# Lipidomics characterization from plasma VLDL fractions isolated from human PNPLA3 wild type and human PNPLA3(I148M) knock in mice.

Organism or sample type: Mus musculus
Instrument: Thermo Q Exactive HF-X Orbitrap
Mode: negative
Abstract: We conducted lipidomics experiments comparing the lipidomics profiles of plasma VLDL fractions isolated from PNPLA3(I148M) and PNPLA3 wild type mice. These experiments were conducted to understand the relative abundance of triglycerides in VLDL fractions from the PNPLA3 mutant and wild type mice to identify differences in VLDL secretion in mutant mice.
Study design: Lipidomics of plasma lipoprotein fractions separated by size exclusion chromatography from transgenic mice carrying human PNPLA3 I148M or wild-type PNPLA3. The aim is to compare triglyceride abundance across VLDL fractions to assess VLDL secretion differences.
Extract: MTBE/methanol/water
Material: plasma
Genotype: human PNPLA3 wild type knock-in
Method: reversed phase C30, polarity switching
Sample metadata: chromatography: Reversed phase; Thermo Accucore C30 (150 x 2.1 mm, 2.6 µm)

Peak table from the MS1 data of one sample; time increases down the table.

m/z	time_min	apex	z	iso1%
752.7208	23.48	1.1e5	-	-
544.9671	23.48	1.1e5	-	-
572.8878	23.48	1.1e5	-	-
202.9179	23.48	7.6e4	-	-
227.1150	23.48	7.4e4	-	-
300.1310	23.48	5.3e4	-	-
498.7849	23.50	1.5e5	-	-
710.6502	23.50	1.2e5	-	-
466.9446	23.50	9.3e4	-	-
440.4194	23.50	8.9e4	-	-
243.1026	23.50	8.5e4	-	-
286.1161	23.51	1.2e5	-	-
383.3535	23.51	9.4e4	-	-
536.9296	23.51	7.8e4	-	-
539.5053	23.53	1.3e5	-	-
529.4718	23.53	1.0e5	-	-
570.5170	23.53	8.1e4	-	-
372.1267	23.53	8.1e4	-	-
300.9761	23.54	1.1e5	-	-
375.1641	23.54	1.0e5	-	-
250.1602	23.54	1.0e5	-	-
458.8949	23.56	1.2e5	-	-
264.9344	23.56	1.1e5	-	-
472.9361	23.56	1.1e5	-	-
557.5037	23.56	1.1e5	-	-
315.0820	23.56	1.1e5	-	-
247.0940	23.56	1.1e5	-	-
947.9369	23.56	9.2e4	-	-
378.9188	23.57	1.0e5	-	-
285.9676	23.57	7.6e4	-	-
401.9259	23.57	6.5e4	-	-
508.8939	23.58	1.1e5	-	-
250.9643	23.58	1.0e5	-	-
402.9849	23.58	9.8e4	-	-
427.1561	23.58	9.5e4	-	-
578.8697	23.58	8.3e4	-	-
246.1212	23.58	8.1e4	-	-
265.1477	23.58	7.0e4	-	-
696.6588	23.60	1.5e5	-	-
331.1128	23.60	1.0e5	-	-
257.9395	23.60	1.0e5	-	-
315.1035	23.60	1.0e5	-	-
808.7844	23.60	8.7e4	-	-
266.9101	23.60	8.6e4	-	-
506.8724	23.60	7.6e4	-	-
565.5570	23.61	1.3e5	-	-
522.9116	23.61	8.7e4	-	-
213.0991	23.63	9.5e4	-	-
510.8822	23.64	1.1e5	-	-
468.4512	23.64	1.0e5	-	-
625.5775	23.64	9.8e4	-	-
780.7523	23.64	8.1e4	-	-
237.0875	23.64	7.4e4	-	-
607.6044	23.64	7.0e4	-	-
257.1253	23.66	8.8e4	-	-
852.9649	23.67	1.0e5	-	-
756.9453	23.67	9.4e4	-	-
269.1398	23.67	8.9e4	-	-
341.1583	23.67	8.4e4	-	-
262.1236	23.69	1.0e5	-	-
399.1503	23.69	7.5e4	-	-
212.9107	23.72	1.3e5	-	-
244.1066	23.72	1.1e5	-	-
362.8761	23.72	1.1e5	-	-
304.1266	23.72	1.1e5	-	-
249.2196	23.72	9.0e4	-	-
225.8969	23.72	8.1e4	-	-
300.1317	23.72	7.3e4	-	-
267.0104	23.73	1.1e5	-	-
325.0340	23.73	6.6e4	-	-
262.0751	23.74	1.6e5	-	-
314.1089	23.74	1.1e5	-	-
763.6049	23.74	8.9e4	-	-
521.9144	23.74	8.8e4	-	-
588.8352	23.76	1.1e5	-	-
249.1498	23.76	1.0e5	-	-
542.8551	23.76	9.8e4	-	-
458.8949	23.77	1.0e5	-	-
248.9372	23.79	1.4e5	-	-
224.9106	23.79	1.3e5	-	-
249.1199	23.79	9.5e4	-	-
492.8559	23.79	9.0e4	-	-
221.1543	23.79	8.3e4	-	-
620.8651	23.79	7.1e4	-	-
840.9459	23.79	7.0e4	-	-
262.9896	23.80	8.1e4	-	-
539.5050	23.82	1.0e5	-	-
525.4708	23.82	9.7e4	-	-
317.0824	23.82	8.1e4	-	-
255.1097	23.82	7.3e4	-	-
724.6901	23.83	1.2e5	-	-
440.4196	23.83	9.2e4	-	-
756.9460	23.83	7.4e4	-	-
572.8881	23.85	1.1e5	-	-
247.7949	23.85	9.2e4	-	-
317.9656	23.86	1.2e5	-	-
249.1169	23.86	1.0e5	-	-
250.1600	23.86	8.7e4	-	-
334.9977	23.86	8.6e4	-	-
361.1484	23.86	8.5e4	-	-
259.1051	23.86	7.6e4	-	-
442.8944	23.88	1.3e5	-	-
333.9384	23.88	1.1e5	-	-
300.9761	23.88	1.0e5	-	-
264.9344	23.88	9.6e4	-	-
430.9739	23.88	6.2e4	-	-
248.8268	23.89	8.8e4	-	-
727.6012	23.89	7.8e4	-	-
264.0952	23.89	7.6e4	-	-
310.9312	23.91	1.5e5	-	-
498.7851	23.91	1.3e5	-	-
439.8892	23.91	9.8e4	-	-
346.8720	23.91	9.5e4	-	-
246.1211	23.91	8.1e4	-	-
257.1254	23.91	7.0e4	-	-
613.5671	23.91	6.5e4	-	-
736.5858	23.92	1.2e5	-	-
457.1672	23.92	8.3e4	-	-
752.7208	23.93	9.5e4	-	-
458.8948	23.93	9.2e4	-	-
606.8489	23.93	8.6e4	-	-
276.1037	23.93	8.6e4	-	-
484.4459	23.95	8.4e4	-	-
400.1088	23.95	8.2e4	-	-
494.9707	23.95	7.9e4	-	-
763.6045	23.95	7.7e4	-	-
568.8918	23.95	6.7e4	-	-
840.9463	23.96	1.2e5	-	-
385.1344	23.96	9.8e4	-	-
467.9480	23.96	9.6e4	-	-
593.5888	23.96	8.7e4	-	-
202.9178	23.96	8.1e4	-	-
505.9041	23.96	7.4e4	-	-
249.0099	23.98	1.4e5	-	-
212.9104	23.98	1.1e5	-	-
508.8943	23.98	6.1e4	-	-
594.9636	23.99	1.2e5	-	-
521.9157	23.99	7.0e4	-	-
814.6019	24.01	1.7e5	-	-
798.6070	24.01	1.6e5	-	-
510.8819	24.01	1.1e5	-	-
327.0926	24.01	1.1e5	-	-
625.5771	24.01	1.0e5	-	-
620.8646	24.01	9.5e4	-	-
525.4711	24.01	9.5e4	-	-
570.8900	24.01	9.4e4	-	-
313.0466	24.02	1.2e5	-	-
249.2189	24.02	8.3e4	-	-
540.8582	24.04	1.4e5	-	-
511.4739	24.04	1.4e5	-	-
257.1256	24.04	1.1e5	-	-
572.8878	24.04	1.1e5	-	-
496.4828	24.04	9.6e4	-	-
607.6047	24.04	8.6e4	-	-
213.0991	24.04	8.2e4	-	-
444.9735	24.04	8.1e4	-	-
891.8750	24.04	7.9e4	-	-
250.9643	24.05	1.1e5	-	-
264.9346	24.05	1.1e5	-	-
399.9601	24.05	1.0e5	-	-
702.5883	24.05	8.8e4	-	-
375.1642	24.05	8.2e4	-	-
490.8593	24.05	8.1e4	-	-
390.8709	24.05	7.0e4	-	-
224.9077	24.07	1.8e5	-	-
807.7803	24.07	1.2e5	-	-
442.8947	24.07	1.1e5	-	-
472.9360	24.07	1.0e5	-	-
737.5826	24.07	9.6e4	-	-
472.9125	24.07	8.0e4	-	-
378.9186	24.08	1.1e5	-	-
492.8560	24.09	1.1e5	-	-
227.1150	24.09	6.8e4	-	-
301.5257	24.12	9.8e4	-	-
231.0486	24.12	9.3e4	-	-
229.9374	24.12	7.4e4	-	-
248.7305	24.14	1.5e5	-	-
262.9895	24.14	1.2e5	-	-
567.5368	24.14	8.2e4	-	-
622.8616	24.14	6.6e4	-	-
257.9395	24.15	1.2e5	-	-
225.8970	24.15	1.1e5	-	-
333.9385	24.15	9.1e4	-	-
588.8359	24.15	7.7e4	-	-
838.9487	24.17	1.2e5	-	-
514.9214	24.17	1.1e5	-	-
236.1056	24.17	1.0e5	-	-
1029.8734	24.17	9.4e4	-	-
300.9760	24.17	8.5e4	-	-
235.9192	24.17	7.5e4	-	-
273.1206	24.18	1.5e5	-	-
265.1477	24.18	1.1e5	-	-
472.9361	24.18	1.0e5	-	-
752.7206	24.18	9.3e4	-	-
248.8271	24.18	8.7e4	-	-
371.1685	24.18	7.7e4	-	-
556.8714	24.18	7.5e4	-	-
807.7804	24.20	1.4e5	-	-
779.7493	24.20	1.3e5	-	-
542.8551	24.20	8.9e4	-	-
